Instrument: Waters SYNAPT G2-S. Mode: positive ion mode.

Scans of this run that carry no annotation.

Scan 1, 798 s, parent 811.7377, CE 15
strong (>30%): 811.7423
medium (5-30%): 110.0708 111.1226 115.0861 121.1222 129.0659 129.1043 139.0658 169.0443 172.1990 216.0875 529.3609 649.3751 746.2159 747.9359 767.7252 786.3829 805.7582

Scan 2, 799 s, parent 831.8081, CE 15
strong (>30%): 221.0841 281.0508 341.0209 355.0644 355.0725 813.3797
medium (5-30%): 136.0782 147.0638 207.0330 223.0805 326.9685 356.0706 357.0673 710.9973 734.8654 756.2722 780.0895 783.9088

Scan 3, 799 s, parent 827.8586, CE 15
strong (>30%): 110.0754 129.1033 640.1415 760.2318 775.0405 799.0674 803.1478 807.1353 811.3799
medium (5-30%): 139.0876 143.9372 481.9013 661.1452 683.5176 746.6085 774.3959 795.5017 811.3925

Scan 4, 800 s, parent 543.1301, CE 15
strong (>30%): 426.1753 543.1323
medium (5-30%): 129.1003 140.0882 141.1057 169.0930 208.1182 219.2085 321.0555 364.1390 366.4292 418.7118 422.1149 426.1673 441.7630 485.1992 516.4721 541.0502

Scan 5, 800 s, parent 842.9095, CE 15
strong (>30%): 196.1460 541.2383 677.1728 712.7076 744.0342 756.3295 765.0300 809.8511 810.8003 812.8205 817.1337 819.0948 819.5263 822.7824 826.8064 832.0493 839.5305 842.9118

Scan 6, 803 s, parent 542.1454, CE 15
strong (>30%): 542.1460
medium (5-30%): 321.0574
weak (<5%): 120.0822 157.0636 182.0137 183.1215 319.2122 322.0638 323.0636 343.2326 372.0762 378.3752 422.1049 422.1143 455.2566 483.1140 504.9278 528.0140

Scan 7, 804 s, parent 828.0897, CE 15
strong (>30%): 110.0723 129.1033 155.0800 441.0926 581.2904 696.7169 701.0422 769.6450 791.9874 800.4089 810.7308 818.6439 818.9563 824.7471 825.0947 825.5814 826.4169 828.0956

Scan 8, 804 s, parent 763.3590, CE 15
strong (>30%): 110.0703 115.0864 120.0805 129.1008 129.1048 187.1443 602.3028 636.7220 658.8685 693.9744 696.3818 707.7386 715.3898 725.6620 744.1915 744.6063 745.6030 749.0065

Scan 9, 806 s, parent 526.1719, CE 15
strong (>30%): 305.0837 526.1724
medium (5-30%): 143.0322 306.0859 365.1017 406.1299 467.1334
weak (<5%): 146.1441 173.1540 180.7993 244.0794 245.0601 245.0659 306.0944 307.0853 307.0934 347.0941 407.1353

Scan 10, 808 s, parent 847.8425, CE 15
strong (>30%): 110.0710 120.0812 129.1025 136.0758 733.5456 799.0960 802.8442 806.4806 815.3112 822.3943 824.7675 834.6136 837.8275 843.3024 844.3881 844.6740 844.9471 845.8050

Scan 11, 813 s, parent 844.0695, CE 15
strong (>30%): 110.0719 120.0801 129.1025 130.0496 136.0626 226.1237 235.1208 671.8306 711.9421 760.9852 789.5679 806.6262 808.9798 814.6312 817.5338 825.9770 829.2464 831.2553

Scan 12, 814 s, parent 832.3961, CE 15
strong (>30%): 110.0717 129.1006 221.0838 267.0026 281.0501 282.0487 355.0688 356.0692 728.7575 770.5264 798.3979 806.1960 815.1533
medium (5-30%): 136.0750 147.0641 744.0825 828.0258 830.4740

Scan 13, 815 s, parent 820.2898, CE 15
strong (>30%): 110.0717 120.0831 129.1031 169.0945 455.2484 537.2668 550.3333 674.2396 722.6140 735.8563 764.2305 774.8954 802.9120 804.6535 808.2284 809.3007 817.0022 818.0880

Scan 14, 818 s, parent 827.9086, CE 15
strong (>30%): 110.0714 129.0652 129.1016 169.1326 696.3415 747.3880 757.3640 762.8434 792.7712 804.8672 810.4175 818.6603 819.7141 825.7451 826.3962
medium (5-30%): 657.0665 746.8136 804.5600

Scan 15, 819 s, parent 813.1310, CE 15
strong (>30%): 109.9642 110.0715 129.1029 171.9609 261.7669 716.4200 733.1946 735.2677 744.3554 764.8086 770.6866 771.2146 785.4282 786.1440 799.4553 799.9294 804.7337 810.2817

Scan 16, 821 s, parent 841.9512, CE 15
strong (>30%): 110.0714 120.0816 129.1040 130.0482 147.0740 197.1294 198.0879 579.3236 711.3457 739.3839 787.5947 805.9623 806.6359 817.8932 824.4013 826.7040 833.9354 836.4150

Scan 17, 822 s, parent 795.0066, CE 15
strong (>30%): 110.0716 129.1011
medium (5-30%): 143.1156 251.1482 373.3010 428.1987 444.2221 523.5540 666.3110 692.5102 762.6848 772.7874 774.9603 776.4689 778.6919 790.9496 792.7919 793.2931

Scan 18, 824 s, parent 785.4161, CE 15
strong (>30%): 110.0704 120.0820 129.1015 130.0495 785.4106
medium (5-30%): 199.0692 226.1186 584.1854 719.0741 737.5685 750.1344 755.9896 756.3875 770.8229 773.4554 777.1274 777.9501 779.4210

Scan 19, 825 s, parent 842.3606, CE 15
strong (>30%): 110.0716 129.1033 136.0765 745.8693 807.1152 825.7008 832.3922 838.2075 839.2582
medium (5-30%): 120.0819 123.8360 130.0490 197.1293 713.5665 742.9045 797.3992 810.5728 839.0020

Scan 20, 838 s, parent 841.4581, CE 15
strong (>30%): 110.0720 129.1023 507.2545 507.7509 764.7941 775.8958 793.8831 800.3499 805.5005 810.2374 811.2668 814.9186 821.1608 823.2518 824.6650 824.8789 825.6629 833.1436

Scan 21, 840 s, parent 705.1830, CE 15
strong (>30%): 705.1832

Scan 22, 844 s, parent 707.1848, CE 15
strong (>30%): 707.1846
weak (<5%): 101.0020 107.9249 117.0923 123.8361 129.1014 135.9086 141.1006 148.1611 156.9921 187.1540 270.8813 320.6682 689.7793 700.3621 703.0343 705.1754

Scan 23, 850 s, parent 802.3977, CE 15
strong (>30%): 110.0709 117.0677 120.0804 129.1043 130.0504 136.0772 169.1326 240.1345 282.9666 676.3204 718.8727 734.5052 747.8829 748.5933 767.5410 769.3696 771.3124 780.2112

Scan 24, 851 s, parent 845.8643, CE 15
strong (>30%): 110.0720 129.1040 647.0267 708.5760 776.9916 792.8846 799.4301 802.3913 807.1403 811.8840 816.7575 818.7052 831.6939 833.2545 838.4573 840.0676 841.9526 842.9794

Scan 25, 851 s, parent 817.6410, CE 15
strong (>30%): 110.0722 120.0801 129.0980 129.1051 136.0764 226.1164 694.3024 710.4855 723.9886 733.2712 741.3823 771.5092 787.6508 791.6967 793.7880 805.2645 811.4072 815.4106

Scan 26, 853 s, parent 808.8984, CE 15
strong (>30%): 110.0717 129.1032 276.1023 689.2076 730.3118 732.2917 762.9445 764.8130 765.0120 765.2480
medium (5-30%): 113.1354 136.0726 185.0220 195.1125 228.1315 728.3585 763.3739 799.2497

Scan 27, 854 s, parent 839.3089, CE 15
strong (>30%): 110.0726 120.0813 129.1024 218.7574 665.0176 688.3088 696.1116 766.8967 783.5186 783.6525 791.6877 802.4278 808.7011 824.7898 825.2663 832.3148 832.5950 837.4951

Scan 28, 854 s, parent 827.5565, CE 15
strong (>30%): 110.0712 120.0814 129.1033 215.8642 689.2175 714.6644 724.4649 742.7597 769.8429 778.2484 781.4509 796.9741 798.4005 802.7875 803.0905 806.2606 810.0156 823.6913

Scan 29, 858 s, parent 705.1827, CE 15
strong (>30%): 705.1829
weak (<5%): 110.0716

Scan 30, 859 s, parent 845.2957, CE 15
strong (>30%): 104.0523 110.0727 120.0830 129.1016 136.0748 141.1036 246.1013 634.8346 754.1705 803.0686 804.7870 806.0927 808.2673 813.2446 827.4231 836.9022 839.4811 841.7051

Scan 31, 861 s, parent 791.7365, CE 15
strong (>30%): 110.0707 116.1333 129.1025 136.0774 177.8485 186.0673 222.9765 257.7501 264.1181 302.8193 541.9721 729.6156 733.5566 739.6164 758.8712 771.7485 774.1008 791.7330

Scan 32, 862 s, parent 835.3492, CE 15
strong (>30%): 110.0722 129.1024 356.0668 357.0700 589.5149 644.3511 697.8422 804.4351 809.4039 811.6762 816.8826 820.2028 823.5010 825.8315 826.9830 827.2050 827.7693 832.1636

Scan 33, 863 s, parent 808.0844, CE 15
strong (>30%): 110.0714 129.1017 325.1873 635.1573 688.5729 721.9495 748.3998 750.8071 753.9484 765.3892 775.2350 779.8013 783.0592 791.7122 791.8459 793.3689 802.3973 805.7315

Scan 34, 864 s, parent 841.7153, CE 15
strong (>30%): 110.0721 120.0797 129.1018 136.0768 208.9545 417.2230 685.7714 739.0280 760.2446 799.5415 816.3542 818.7513 828.5792 829.0073 832.4285 836.8611 837.1430 838.4216

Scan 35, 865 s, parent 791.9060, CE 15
strong (>30%): 117.1222 120.0814 129.1024 185.0941 222.8633 529.5494 684.8319 720.6465 728.1198 734.3364 749.3752 767.2145 770.3597 773.0981 779.3208 784.8574 785.1715 791.9058

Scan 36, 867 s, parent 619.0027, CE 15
strong (>30%): 129.1012 136.0579 279.1993 320.3609 333.2092 358.1735 522.9608 523.3053 527.7936 545.7751 546.0441 580.9919 581.6614 583.2631 600.2755 607.8274 613.8724 619.0087

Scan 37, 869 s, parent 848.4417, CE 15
strong (>30%): 110.0716 129.1026 744.8079 796.8115 807.7486 809.2917 817.0706 833.4517 835.5487 844.2657 844.7421 846.3100 846.8746 848.4398
medium (5-30%): 569.4888 621.5596 804.3824 805.9781

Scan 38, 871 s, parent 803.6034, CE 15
strong (>30%): 110.0710 120.0803 129.1035 797.8289 803.6077
medium (5-30%): 656.0188 720.9515 741.7021 747.9842 750.6656 759.0699 774.2668 779.2013 788.2106 791.9720 792.3828 799.7825 801.8060

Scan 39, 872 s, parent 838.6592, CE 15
strong (>30%): 110.0722 129.1037 130.0507 136.0741 275.2786 283.1453 649.3229 766.4737 792.9423 796.4595 809.8432 821.5006 824.4523 827.5865 835.3416 835.8339 836.1762 836.9182

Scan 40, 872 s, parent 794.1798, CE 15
strong (>30%): 129.1024 136.0755 659.9580 663.3406 695.0224 756.3653 782.2265
medium (5-30%): 110.0734 120.0822 258.1429 264.1395 682.3611 767.5581 770.9703 773.5717 776.2241 789.2117 792.3643

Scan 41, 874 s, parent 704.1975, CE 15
strong (>30%): 704.1982
medium (5-30%): 483.1098 484.1120
weak (<5%): 104.0848 127.1049 129.1008 172.8389 250.9220 396.7305 485.1024 584.1432 584.1536 584.1679 585.1666 640.9484 651.0190 653.3673 670.5638

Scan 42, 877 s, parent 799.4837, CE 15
strong (>30%): 115.0899 120.0807 129.1006 129.1073 136.0773 514.4651 576.5963 634.3889 668.3021 683.3282 708.2627 717.0785 744.3885 769.7357 784.3430 786.1525 789.3472 792.3267

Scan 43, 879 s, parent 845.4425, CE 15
strong (>30%): 101.0859 104.9702 385.2924 401.2854 422.1522 802.9381 803.0624 803.2950 806.6984 812.8850 821.1174 823.0150 830.7269 838.5076 842.9213 843.2727
medium (5-30%): 807.2357 836.3553

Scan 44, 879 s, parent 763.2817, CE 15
strong (>30%): 110.0723 129.1019 136.0737 169.1378 235.1224 242.0651 468.2685 565.2706 627.7432 692.1774 714.6321 735.8035 736.2719 745.1314 746.3889 746.4106 751.6636 763.2880

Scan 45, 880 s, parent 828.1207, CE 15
strong (>30%): 110.0712 120.0785 120.0830 127.0391 129.1030 144.0644 154.0278 155.0816 162.0758 657.3416 730.7731 773.1160 783.4081 802.7335 803.3616 812.2420 818.1307 826.0652

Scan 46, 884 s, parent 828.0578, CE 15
strong (>30%): 110.0714 127.0408 129.1019 144.0651 145.0498 162.0769 163.0594 180.0878 810.2960 813.5382 818.0752 824.1821
medium (5-30%): 126.0550 324.1296 734.5775 759.3944 799.6838 824.0757

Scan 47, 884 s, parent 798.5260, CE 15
strong (>30%): 110.0718 129.1028 155.0797 177.1018 416.2218 546.2537 632.8514 646.1468 693.2087 747.3618 765.4144 766.6608 778.8573 784.1323 784.9541 785.2770 787.3923 787.5785

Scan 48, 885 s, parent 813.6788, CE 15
strong (>30%): 120.0816 129.1022 136.0735 175.1745 567.2753 580.2708 703.8063 751.3461 756.1042 764.8133 772.8002 773.2629 774.3676 794.4030 797.9137 801.1621 804.6654 809.2590

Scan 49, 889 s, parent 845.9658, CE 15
strong (>30%): 110.0722 120.0789 129.1022 130.1076 521.6132 694.6758 743.9346 767.4326 775.5772 779.1509 779.9323 785.3964 815.6813 822.4161 839.1118 839.8782 840.5193 843.5889

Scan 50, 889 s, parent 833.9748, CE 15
strong (>30%): 129.1023 147.0666 207.0336 221.0836 281.0515 355.0708 356.0695 731.8074 739.1332 764.8009 811.9860 822.4138 824.4459 825.1681 830.4243 832.3947 832.4258
medium (5-30%): 823.7294

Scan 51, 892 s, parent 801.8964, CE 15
strong (>30%): 110.0712 129.1019 144.1534 240.1331 344.1587 663.5555 715.9901 739.3412 758.6003 775.7982 780.3856 786.6060 793.0120 799.2199 801.8864
medium (5-30%): 746.3628 772.8138 792.9370

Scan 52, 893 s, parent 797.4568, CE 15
strong (>30%): 129.1018 226.1197 361.9465 569.8231 618.3514 623.0316 718.8581 724.5067 734.8168 737.3573 771.6461 774.3685 784.9235 785.5464 788.6713 789.8882 790.6190 791.5587

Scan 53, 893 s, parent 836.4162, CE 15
strong (>30%): 120.0812 129.1033 136.0733 237.1433 240.1376 412.2340 727.0972 733.3757 741.8154 754.2474 779.9225 795.6942 805.1256 807.1874 814.9376 821.6256 829.4371 830.0827

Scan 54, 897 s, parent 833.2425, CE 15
strong (>30%): 221.0860 281.0513 355.0700 356.0707 833.2460
medium (5-30%): 110.0715 129.1016 207.0326 267.0049 282.0497 331.1182 341.0157 357.0702 429.0904 668.7203 741.5609 790.0648 829.0164

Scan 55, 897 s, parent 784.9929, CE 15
strong (>30%): 110.0708 129.1019 185.0927 200.1046 474.7831 519.2815 591.9294 636.3588 642.3448 672.8522 747.3855 752.1149 764.7225 774.3772 776.4171 779.6293 782.2283 783.3595

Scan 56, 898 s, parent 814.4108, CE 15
strong (>30%): 110.0723 120.0803 129.1049 196.1159 211.1425 583.3554 631.3121 716.5219 756.8954 767.1014 772.8016 778.6498 779.7600 805.8512 808.7177 812.8237 812.8777 814.4185

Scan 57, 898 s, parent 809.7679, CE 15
strong (>30%): 129.1007 129.1055 136.0762 145.0514 296.7878 577.3105 604.5527 672.3310 681.1693 699.3560 723.4066 724.1416 725.6505 744.0612 770.5989 773.3272 786.4141 794.4007

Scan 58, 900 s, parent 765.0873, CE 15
strong (>30%): 765.0918
medium (5-30%): 108.8541 110.0713 120.1371 122.0098 129.1025 232.0806 248.1452 272.8138 335.9888 346.6746 399.6802 560.6333 654.1229 694.2566 752.0340 754.5519 762.0807

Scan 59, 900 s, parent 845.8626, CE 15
strong (>30%): 120.0810 129.1006 145.0486 325.1111 732.3742 733.4504 794.4022 802.9413 803.1844 816.9951 821.6603 826.4992 833.2043 834.4523 834.8226 841.5209 841.5902 845.8663

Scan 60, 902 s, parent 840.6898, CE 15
strong (>30%): 110.0717 120.0818 129.1029 691.7444 722.3542 749.6516 761.3633 766.9860 772.3748 773.6662 775.2504 802.8323 805.1667 808.3226 811.4399 824.7095 833.9965 836.3160

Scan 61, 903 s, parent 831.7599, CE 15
strong (>30%): 221.0856 266.9996 281.0509 355.0697 794.8941
medium (5-30%): 129.1020 147.0654 158.0423 207.0330 293.7446 326.9616 341.0202 353.9411 356.0663 356.0743 374.1592 776.4740 817.2578

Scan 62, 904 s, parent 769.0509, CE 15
strong (>30%): 110.0718 120.0804 129.1039 252.1130 451.9178 611.6668 668.8276 712.5814 713.6001 714.1731 714.2714 715.6495 731.3640 733.3808 733.5939 736.4025 750.1768 767.3477

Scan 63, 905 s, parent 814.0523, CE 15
strong (>30%): 120.0808 129.1023 136.0771 686.5666 764.6475
medium (5-30%): 110.0724 240.1294 633.3574 666.4727 686.3813 708.6344 721.2039 764.5524 764.8145 789.3467 791.4025 809.0247 810.5674

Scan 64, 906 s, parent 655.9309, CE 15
strong (>30%): 127.0524 129.0988 129.1037 182.0674 195.0817 313.2311 384.0256 449.8990 469.2240 488.3246 619.6531 621.0823 625.0289 644.3701 648.3176 648.3467 650.0817 654.3383

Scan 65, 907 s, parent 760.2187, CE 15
strong (>30%): 147.0654 281.0509 282.0547 283.0500
medium (5-30%): 120.0799 207.0314 221.0813 221.0883 328.9642 341.0171 342.0198 343.0204 355.0674 356.0685 416.0376 417.0343 430.0825 760.2161

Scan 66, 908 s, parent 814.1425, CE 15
strong (>30%): 110.0718 120.0827 129.1019 133.0588 173.1906 196.1267 217.0877 217.9869 226.1199 275.0935 303.0796 548.4380 644.3421 686.1669 762.0957 780.1630 786.8925 814.1317

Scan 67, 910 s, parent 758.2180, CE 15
strong (>30%): 281.0510
medium (5-30%): 147.0651 149.0447 207.0313 221.0852 266.9989 282.0521 283.0491 326.9651 341.0146 341.0219 342.0188 343.0169 355.0711 415.0350 429.0850 429.0956 503.1078

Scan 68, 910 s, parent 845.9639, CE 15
strong (>30%): 120.0805 129.1037 671.1938 763.3875 766.6784 780.6808 784.4420 802.9320 803.0588 803.1880 803.7187 810.1628 828.9099 831.2220 839.1843 841.3561 843.5764 844.4412

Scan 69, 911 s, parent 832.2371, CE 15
strong (>30%): 221.0852 266.9992 281.0488 281.0559 355.0702
medium (5-30%): 147.0655 207.0333 208.0344 282.0505 283.0499 326.9611 326.9707 341.0174 356.0715 357.0675 415.0411 429.0899 832.2458

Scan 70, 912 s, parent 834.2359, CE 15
strong (>30%): 207.0329 221.0855 266.9998 281.0511 283.0466 355.0694 356.0678 357.0672
medium (5-30%): 147.0674 222.0872 223.0822 267.9994 282.0534 341.0177 342.0166 343.0197 415.0334 834.2414

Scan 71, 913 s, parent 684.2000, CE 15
strong (>30%): 207.0316 341.0178 355.0685 429.0873
medium (5-30%): 147.0661 221.0795 221.0856 266.9979 281.0518 324.9867 325.9859 342.0180 343.0151 356.0711 400.9845 401.9829 430.0791 430.0899

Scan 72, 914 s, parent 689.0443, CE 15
strong (>30%): 110.0718 120.0823 129.1006 129.1056 136.0746 201.1239 209.0293 226.1174 343.0232 347.0950 404.9779 457.7399 527.1531 621.0330 686.5842
medium (5-30%): 130.0640 281.0498 343.0109

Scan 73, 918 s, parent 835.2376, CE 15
strong (>30%): 147.0664 221.0842 281.0483 281.0566 282.0521 283.0488 355.0690 356.0703 357.0663 358.0667
medium (5-30%): 207.0314 223.0829 267.0016 267.9996 268.9977 342.0191 343.0152 835.2386

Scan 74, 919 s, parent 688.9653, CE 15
strong (>30%): 120.0808 129.1020 138.0520 147.0658 184.1077 331.1618 341.0193 343.0186 344.0166 345.0099 347.8849 432.0840 527.1580 628.7993 637.3040 654.1234 655.4940 687.3701
